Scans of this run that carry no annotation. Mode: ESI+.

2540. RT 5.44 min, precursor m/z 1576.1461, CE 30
184.0732  100
786.6000  18
86.0964  9
185.0766  6
124.9998  5
186.0773  3
788.6036  3
789.6093  2
787.6042  2
808.5848  1

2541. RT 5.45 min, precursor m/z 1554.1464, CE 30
184.0733  100
786.6002  17
86.0964  8
124.9998  4

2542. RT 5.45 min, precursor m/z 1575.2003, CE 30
184.0732  100
185.0766  17
86.0964  11
787.6033  8
788.6064  8
1575.2017  7
124.9997  6
186.0776  6
786.5997  3
789.6093  3
87.0996  2
198.0892  1
104.1071  1
98.9842  1
71.0730  1

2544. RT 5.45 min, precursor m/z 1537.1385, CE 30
184.0733  100
786.6005  20
627.5336  17
628.5387  15
86.0964  7
787.6040  5
185.0765  4
125.0000  3
95.0857  2
810.6021  2
81.0696  1
304.1964  1
811.6133  1
91.0542  1

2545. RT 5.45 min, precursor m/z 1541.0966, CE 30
605.5497  100
184.0734  23
361.2720  10
81.0700  8
95.0855  8
390.2781  7
71.0855  6
109.1012  6
83.0855  6
304.2175  5
97.1011  5
362.2776  4
339.2873  4
107.0853  3
121.1016  2
352.2818  2
111.1167  2
123.1167  2
93.0697  2
788.6005  2
712.9636  2
185.0766  2

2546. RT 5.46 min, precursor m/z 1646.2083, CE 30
184.0733  100
86.0963  12
810.6003  11
836.6155  11
124.9998  6
1646.2029  5
104.1068  2
198.0880  2
71.0728  1

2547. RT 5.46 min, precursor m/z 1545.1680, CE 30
184.0733  100
86.0964  9
185.0767  7
811.6061  6
1545.1637  6
734.5681  5
124.9998  5
735.5756  4
810.5988  4
653.5466  2
304.2198  2
198.0890  1

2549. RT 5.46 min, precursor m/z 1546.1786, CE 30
184.0732  100
86.0964  13
786.6003  8
760.5844  8
124.9998  7
1546.1766  6
198.0887  1
71.0730  1
104.1069  1
98.9841  1

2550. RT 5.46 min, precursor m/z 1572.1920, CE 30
184.0732  100
786.5999  28
86.0964  11
1572.1918  10
124.9997  6
198.0889  2
104.1069  1
71.0730  1
800.6144  1
98.9842  1

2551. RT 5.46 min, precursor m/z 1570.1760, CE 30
184.0732  100
86.0964  12
810.6002  9
760.5842  9
124.9998  6
1570.1737  5
198.0890  2
104.1068  1
98.9844  1
71.0730  1

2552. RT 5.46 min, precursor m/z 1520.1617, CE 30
184.0732  100
760.5846  11
86.0964  10
1520.1631  7
124.9998  5
786.5997  5
734.5684  4
627.5349  1
198.0888  1
628.5421  1
104.1069  1
98.9841  1

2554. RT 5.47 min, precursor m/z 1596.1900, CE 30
184.0732  100
86.0964  9
185.0766  6
811.6034  6
786.6002  6
787.6028  5
810.6001  5
124.9998  5
198.0888  2
104.1070  1

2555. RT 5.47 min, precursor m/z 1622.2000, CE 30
184.0732  100
86.0964  11
836.6154  8
786.5999  7
124.9998  7
1622.2031  6
811.6040  4
185.0766  4
812.6057  2
810.6005  2
98.9841  1
71.0730  1
104.1071  1
198.0882  1

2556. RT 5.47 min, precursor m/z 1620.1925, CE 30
184.0732  100
810.6000  22
86.0964  13
124.9998  7
1620.1918  5
104.1070  2
198.0883  1
98.9842  1
71.0730  1

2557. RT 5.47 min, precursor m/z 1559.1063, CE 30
627.5346  100
628.5377  90
184.0732  46
808.5815  16
81.0699  11
146.9819  11
95.0855  10
86.0963  9
91.0543  7
109.1010  7
625.5143  6
93.0700  6
71.0856  6
185.0767  6
105.0699  5
304.2259  5
769.5533  5
605.5489  5
85.1011  4
83.0855  4
97.1012  4
358.3083  4

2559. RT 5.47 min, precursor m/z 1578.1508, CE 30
184.0733  100
810.5988  10
86.0964  9
786.6000  9
185.0768  7
787.6034  6
124.9999  4
788.6082  4
186.0776  2

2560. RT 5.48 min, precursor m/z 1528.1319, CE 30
184.0733  100
760.5831  17
86.0965  9
124.9997  5
786.5952  5
304.2206  3
361.2730  2

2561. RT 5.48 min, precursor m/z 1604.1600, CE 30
184.0733  100
810.6002  19
86.0965  11
124.9998  4
836.6168  3
185.0763  2
304.2148  2
786.5958  2
146.9818  2
811.5997  1
787.5994  1
809.5805  1

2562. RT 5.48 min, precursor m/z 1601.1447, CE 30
184.0733  100
86.0965  12
811.6002  11
185.0766  11
810.5981  8
124.9999  4
186.0771  4
304.2251  2
146.9812  2
808.5825  1
87.0996  1
813.6003  1
789.6045  1

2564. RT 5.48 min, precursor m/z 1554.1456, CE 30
184.0733  100
786.6002  14
86.0964  8
760.5835  5
124.9998  4

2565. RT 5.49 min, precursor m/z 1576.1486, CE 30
184.0732  100
786.6002  14
185.0767  11
86.0964  11
124.9998  6
186.0776  6
788.6054  5
789.6103  4
787.6038  4
808.5867  1
104.1070  1
87.0999  1

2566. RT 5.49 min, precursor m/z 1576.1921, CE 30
184.0732  100
185.0766  11
786.5996  11
86.0964  10
186.0776  6
124.9998  5
788.6066  5
1576.2040  4
787.6020  3
789.6096  3
104.1070  1
808.5798  1
87.0996  1

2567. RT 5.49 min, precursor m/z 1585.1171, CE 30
653.5498  100
654.5538  93
184.0733  39
81.0698  10
91.0541  8
95.0854  7
86.0963  6
93.0695  6
79.0542  6
83.0854  6
185.0762  5
808.5771  5
605.5464  5
121.1010  5
109.1007  5
135.1165  4
795.5724  4
304.2215  4
794.5667  4
606.5507  4
97.1010  4
627.5330  4

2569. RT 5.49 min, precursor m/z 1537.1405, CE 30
184.0733  100
786.6009  14
787.6034  11
86.0964  8
185.0770  6
124.9997  4
304.2060  2
628.5357  2
627.5311  1

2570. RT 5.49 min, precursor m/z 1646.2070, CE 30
184.0733  100
86.0965  13
810.5994  10
836.6153  9
125.0000  7
1646.1973  6
304.2269  2
104.1070  1
712.3716  1

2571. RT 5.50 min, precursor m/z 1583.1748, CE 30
184.0733  100
185.0767  16
787.6022  10
788.6057  10
86.0964  10
786.5997  6
125.0000  5
186.0779  4
789.6072  4
304.2101  3
606.5508  2
1583.1935  2
607.5544  2
796.6117  2
605.5468  2
651.5319  1

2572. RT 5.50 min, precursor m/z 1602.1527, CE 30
184.0733  100
808.5824  52
146.9816  28
86.0964  25
625.5172  19
749.5080  14
786.5964  8
124.9999  7
185.0767  6
603.5371  5
810.5894  3
304.1908  3
207.9984  2
71.0730  2
95.0854  2
81.0700  2
186.0777  2
467.2466  2
1192.1698  2
811.5987  2
76.3666  2
89.8391  1

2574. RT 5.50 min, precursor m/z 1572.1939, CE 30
184.0732  100
786.6001  30
86.0964  11
1572.1926  11
124.9998  5
198.0891  2
104.1070  1
800.6193  1
98.9842  1

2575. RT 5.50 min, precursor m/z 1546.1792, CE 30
184.0733  100
86.0964  11
760.5847  9
786.5997  9
1546.1774  7
124.9998  6
198.0892  1
104.1068  1
71.0730  1
98.9843  1

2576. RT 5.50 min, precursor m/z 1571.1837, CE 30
184.0733  100
86.0964  12
185.0768  6
124.9997  5
1571.1835  4
811.6012  4
761.5886  4
810.6003  4
760.5844  4
198.0885  2
71.0731  1
104.1070  1
653.5491  1

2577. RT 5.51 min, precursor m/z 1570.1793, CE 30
184.0732  100
810.6002  11
86.0963  11
760.5835  10
1570.1782  7
124.9998  6
198.0885  2
104.1071  1
653.5494  1
71.0730  1

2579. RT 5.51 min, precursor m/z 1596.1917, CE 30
184.0733  100
86.0964  12
786.6005  9
810.6006  9
124.9998  6
1596.1973  6
198.0891  2
104.1072  1
836.6126  1
760.5870  1
71.0729  1
98.9842  1

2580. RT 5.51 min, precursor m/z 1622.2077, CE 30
184.0733  100
836.6157  11
786.5993  10
86.0964  10
1622.2096  6
124.9998  5
198.0886  2
104.1071  1
760.5839  1
71.0729  1

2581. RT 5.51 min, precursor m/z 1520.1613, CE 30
184.0733  100
760.5847  20
1520.1637  11
86.0964  8
786.5991  4
124.9998  4
734.5674  4
653.5494  2
104.1071  1
198.0893  1

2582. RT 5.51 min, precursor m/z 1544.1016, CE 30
653.5499  100
184.0732  70
387.2891  35
364.2613  17
95.0854  11
81.0699  10
91.0543  8
794.5952  8
86.0964  8
93.0698  8
105.0701  6
79.0544  6
119.0857  6
121.1012  6
83.0856  6
750.5412  5
266.2840  5
109.1010  5
133.1012  5
124.9998  4
609.5214  4
304.2162  4

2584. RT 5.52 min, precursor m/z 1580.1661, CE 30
184.0732  100
786.6000  24
86.0964  8
794.6037  6
124.9998  4
605.5505  3

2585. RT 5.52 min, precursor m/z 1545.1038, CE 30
653.5497  100
184.0733  93
654.5533  92
387.2896  45
364.2610  24
388.2924  19
81.0698  16
95.0856  14
79.0543  13
91.0542  11
93.0700  11
86.0964  10
105.0700  9
121.1009  9
119.0858  9
794.6010  8
107.0857  8
795.5959  7
109.1012  7
83.0854  6
304.2075  6
97.1011  6

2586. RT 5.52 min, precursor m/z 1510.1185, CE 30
184.0733  100
760.5851  22
86.0965  7
124.9997  4
578.5214  3
304.2007  2
577.5178  2
579.5254  2

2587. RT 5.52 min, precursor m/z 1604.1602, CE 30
184.0733  100
810.5996  22
86.0963  11
809.5872  6
146.9818  5
125.0000  5
794.6050  4
808.5805  3
626.5159  3
304.2176  3
786.5943  2
625.5184  1

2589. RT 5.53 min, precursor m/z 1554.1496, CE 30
184.0733  100
760.5845  10
86.0964  9
124.9998  5
786.6010  3
794.6055  3
104.1071  1

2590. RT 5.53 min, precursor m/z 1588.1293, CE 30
653.5499  100
184.0733  75
794.5993  14
86.0965  9
81.0699  7
93.0699  6
91.0543  6
95.0855  6
83.0855  5
124.9999  5
79.0543  4
105.0698  4
121.1015  4
119.0858  4
72.6133  3
304.2002  3
133.1010  3
135.1162  3
97.1011  3
109.1011  3
107.0851  2
265.2514  2

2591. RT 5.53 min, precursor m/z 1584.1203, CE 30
654.5541  100
653.5507  98
184.0734  67
81.0699  15
95.0858  14
86.0966  10
83.0854  10
91.0542  10
93.0699  8
185.0767  7
105.0696  7
135.1167  7
97.1011  7
121.1011  6
119.0854  6
109.1010  5
304.2282  3
605.5505  3
186.0776  3
79.0542  3
304.1916  3
125.0000  3

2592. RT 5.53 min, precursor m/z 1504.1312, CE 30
184.0733  100
786.5999  27
86.0964  7
124.9997  3

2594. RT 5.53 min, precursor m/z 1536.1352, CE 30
184.0733  100
786.6004  16
86.0964  9
124.9999  4

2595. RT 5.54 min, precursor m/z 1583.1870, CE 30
184.0733  100
185.0769  15
788.6068  10
787.6027  9
86.0964  8
186.0776  5
1583.2057  5
124.9997  4
789.6130  4
786.5927  3
795.6107  3
796.6187  3
304.1983  2
87.0997  2

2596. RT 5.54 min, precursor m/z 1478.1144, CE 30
184.0733  100
760.5863  18
86.0965  8
125.0002  4
786.5972  2
304.1935  1

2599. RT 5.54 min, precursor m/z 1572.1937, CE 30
184.0732  100
786.5997  18
86.0964  12
1572.1929  6
124.9997  6
198.0890  2
104.1071  1
71.0729  1
800.6177  1
98.9842  1

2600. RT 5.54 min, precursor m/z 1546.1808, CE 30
184.0732  100
786.5995  13
760.5841  12
1546.1740  9
86.0964  9
124.9998  5
198.0885  2
104.1070  1
654.5561  1
71.0731  1

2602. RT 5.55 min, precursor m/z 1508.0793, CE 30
577.5186  100
184.0733  30
605.5519  8
95.0857  8
83.0855  6
81.0701  6
97.1010  4
85.1011  4
304.2004  4
71.0854  3
109.1010  3
125.0001  3
265.2525  3
788.6064  2
185.0767  2
577.6040  2
760.5864  2
239.2359  1
135.1168  1
308.2939  1
718.5394  1
790.5250  1

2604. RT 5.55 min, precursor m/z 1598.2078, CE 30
184.0732  100
86.0964  12
786.6002  11
812.6150  10
1598.2041  8
124.9997  6
185.0769  3
787.6080  2
198.0887  1
104.1069  1
98.9842  1
811.6045  1
71.0730  1
808.5825  1

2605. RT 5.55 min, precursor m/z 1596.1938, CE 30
184.0732  100
86.0964  10
810.5980  10
786.5999  9
1596.2006  5
124.9998  5
304.2142  2
198.0892  2
71.0729  1
104.1068  1

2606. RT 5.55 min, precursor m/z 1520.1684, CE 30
184.0733  100
86.0965  9
185.0768  7
760.5858  6
124.9999  5
761.5880  5
735.5707  3
787.6037  2
786.6007  2
653.5493  2
654.5531  2
734.5659  2
304.2113  2
104.1067  2
198.0889  1
71.0729  1

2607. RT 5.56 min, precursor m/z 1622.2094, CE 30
184.0733  100
86.0964  10
185.0770  6
124.9997  6
786.5964  4
836.6171  4
837.6238  3
787.5959  3
304.2085  3
810.5920  2
811.6004  2
813.6120  1
710.1470  1

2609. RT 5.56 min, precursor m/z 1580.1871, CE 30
184.0733  100
86.0964  10
786.5999  6
185.0768  6
787.6031  6
124.9998  6
795.6096  4
794.6051  3
605.5500  1
98.9843  1
104.1069  1

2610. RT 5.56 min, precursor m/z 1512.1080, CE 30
184.0734  100
653.5497  38
577.5185  29
86.0964  9
794.6044  8
786.5991  7
95.0855  6
124.9997  4
81.0700  4
83.0855  4
93.0698  3
97.1012  3
304.2077  3
121.1012  3
109.1012  3
79.0541  2
135.1164  2
91.0542  2
265.2526  2
105.0701  2
653.4232  1

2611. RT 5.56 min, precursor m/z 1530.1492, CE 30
184.0733  100
812.6239  13
86.0963  8
125.0000  5
207.9982  3
740.5213  2
185.0765  2
304.1874  1
164.0077  1
304.2271  1

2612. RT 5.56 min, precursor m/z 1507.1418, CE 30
184.0733  100
185.0769  18
788.6050  9
787.6010  8
86.0965  8
186.0775  6
789.6099  5
124.9999  4
786.5921  3
304.2072  3
87.0999  1

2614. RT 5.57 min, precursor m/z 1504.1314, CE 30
184.0733  100
786.6001  14
86.0964  9
124.9999  4
718.5705  1

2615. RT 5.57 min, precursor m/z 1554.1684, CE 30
184.0733  100
86.0964  9
185.0767  6
786.6010  5
124.9999  5
787.6043  5
760.5815  2
761.5828  2
264.2690  1
795.6051  1

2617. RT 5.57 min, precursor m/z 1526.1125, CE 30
808.5819  100
184.0734  54
625.5170  46
146.9816  45
749.5075  28
86.0964  22
603.5375  14
304.2212  8
787.5970  5
185.0761  4
95.0857  3
387.2877  3
786.6019  3
89.8390  2
340.6179  2
81.0700  2
107.0859  2
834.0943  2
1358.4817  2
125.5047  2
89.8443  2
139.9596  2

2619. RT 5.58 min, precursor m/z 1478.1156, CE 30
184.0733  100
760.5842  19
86.0965  9
125.0000  4
718.5770  3
304.2183  2

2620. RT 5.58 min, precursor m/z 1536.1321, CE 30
184.0733  100
627.5345  77
341.3042  19
786.6019  12
86.0963  10
577.5169  9
95.0854  8
578.5187  8
81.0699  7
760.5812  7
91.0541  6
124.9998  6
579.5245  5
93.0697  5
71.0854  5
304.1935  4
109.1009  3
304.2332  3
119.0855  3
79.0541  2
85.1013  2
768.5510  2

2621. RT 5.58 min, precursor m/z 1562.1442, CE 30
184.0733  100
786.5994  18
653.5517  13
86.0965  9
627.5323  8
794.6023  5
124.9995  4
578.5208  3
304.1959  3
577.5175  3
185.0768  1
341.3028  1
812.6203  1
104.1073  1
95.0855  1

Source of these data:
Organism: Homo sapiens
Mass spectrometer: Thermo Q Exactive HF hybrid Orbitrap
Sample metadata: mass range: highmz; material: iPSC-derived cardiomyocytes; time: 12 days; method: reversed phase C18, positive mode; genotype: HADHA mutant; treatment: fatty acid supplementation
Title: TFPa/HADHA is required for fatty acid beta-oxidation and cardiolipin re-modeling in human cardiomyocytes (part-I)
